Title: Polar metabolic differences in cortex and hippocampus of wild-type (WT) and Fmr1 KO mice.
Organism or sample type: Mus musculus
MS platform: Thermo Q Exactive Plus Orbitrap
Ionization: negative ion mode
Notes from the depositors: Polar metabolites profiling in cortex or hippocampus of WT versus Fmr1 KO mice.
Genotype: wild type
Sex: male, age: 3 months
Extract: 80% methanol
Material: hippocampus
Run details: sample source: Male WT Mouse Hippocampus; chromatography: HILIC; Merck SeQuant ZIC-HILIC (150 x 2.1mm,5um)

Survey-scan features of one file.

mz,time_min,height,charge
128.034,15.08,1.7e5,-
131.035,15.08,1.1e5,-
88.039,15.13,2.4e5,-
96.968,15.16,2.1e5,-
78.958,15.16,2.0e5,-
121.040,15.16,1.9e5,-
83.024,15.16,1.7e5,-
117.927,15.16,1.3e5,-
124.050,15.16,5.7e4,-
138.066,15.16,3.8e4,-
113.034,15.16,3.7e4,-
113.060,15.16,3.6e4,-
198.078,15.16,3.6e4,-
152.045,15.16,3.6e4,-
99.019,15.16,3.4e4,-
139.050,15.16,3.3e4,-
127.050,15.16,2.9e4,-
169.086,15.16,2.9e4,-
145.051,15.18,1.9e5,-
122.035,15.18,1.6e5,-
131.035,15.18,9.2e4,-
133.051,15.18,8.3e4,-
150.066,15.18,7.6e4,-
172.062,15.18,4.7e4,-
123.044,15.23,1.7e5,1
131.035,15.23,5.0e4,-
125.899,15.25,3.1e4,-
88.039,15.28,2.5e5,-
74.992,15.28,1.8e5,-
103.058,15.28,3.6e4,-
117.927,15.30,1.7e5,-
96.968,15.33,2.0e5,-
131.035,15.33,1.0e5,-
91.029,15.35,1.1e5,-
78.958,15.38,1.9e5,-
117.927,15.42,2.0e5,-
133.991,15.42,3.0e4,-
131.035,15.45,8.3e4,-
94.992,15.50,2.0e5,-
74.992,15.50,1.7e5,-
162.956,15.50,3.0e4,-
136.051,15.55,1.4e5,-
131.035,15.55,8.2e4,-
147.067,15.55,6.5e4,-
97.039,15.55,5.1e4,-
99.019,15.55,4.1e4,-
166.061,15.55,3.4e4,-
123.019,15.55,3.2e4,-
138.030,15.55,3.1e4,-
139.050,15.55,2.9e4,-
148.051,15.57,1.4e5,-
134.035,15.57,1.2e5,-
92.024,15.57,1.1e5,-
157.051,15.57,7.7e4,-
110.035,15.57,6.1e4,-
202.073,15.57,4.6e4,-
164.046,15.57,3.8e4,-
138.066,15.57,3.1e4,-
134.071,15.57,3.1e4,-
216.088,15.57,3.1e4,-
164.071,15.57,3.0e4,-
132.056,15.60,2.2e5,-
131.035,15.60,1.0e5,-
160.051,15.60,5.4e4,-
117.927,15.69,2.2e5,1
228.089,15.69,3.5e4,-
179.056,15.69,3.2e4,-
150.030,15.69,3.2e4,-
210.078,15.69,2.9e4,-
90.970,15.72,1.7e5,-
152.045,15.77,3.2e4,-
131.035,15.79,1.1e5,-
119.024,15.79,6.1e4,-
138.066,15.79,3.7e4,-
109.039,15.84,2.9e5,-
91.029,15.84,1.2e5,-
131.035,15.86,8.7e4,-
90.970,15.91,2.0e5,-
107.035,15.99,2.2e5,-
117.927,16.01,2.2e5,1
107.024,16.01,3.5e4,-
201.113,16.01,2.9e4,-
131.035,16.03,9.4e4,-
91.029,16.03,8.6e4,-
147.067,16.03,4.9e4,-
172.062,16.03,4.5e4,-
160.051,16.03,4.3e4,-
130.086,16.11,1.4e5,-
78.958,16.16,1.6e5,-
152.045,16.18,4.7e4,-
131.035,16.20,1.4e5,-
134.035,16.20,1.3e5,-
161.082,16.20,3.0e4,-
83.024,16.28,2.1e5,-
74.992,16.28,1.7e5,-
91.029,16.28,1.4e5,-
191.057,16.28,3.2e4,-
176.046,16.28,3.0e4,-
120.019,16.28,2.9e4,-
82.028,16.30,9.9e4,-
99.019,16.30,3.3e4,-
94.992,16.42,2.8e5,-
132.056,16.42,2.8e5,-
131.035,16.42,1.3e5,-
91.029,16.42,1.3e5,-
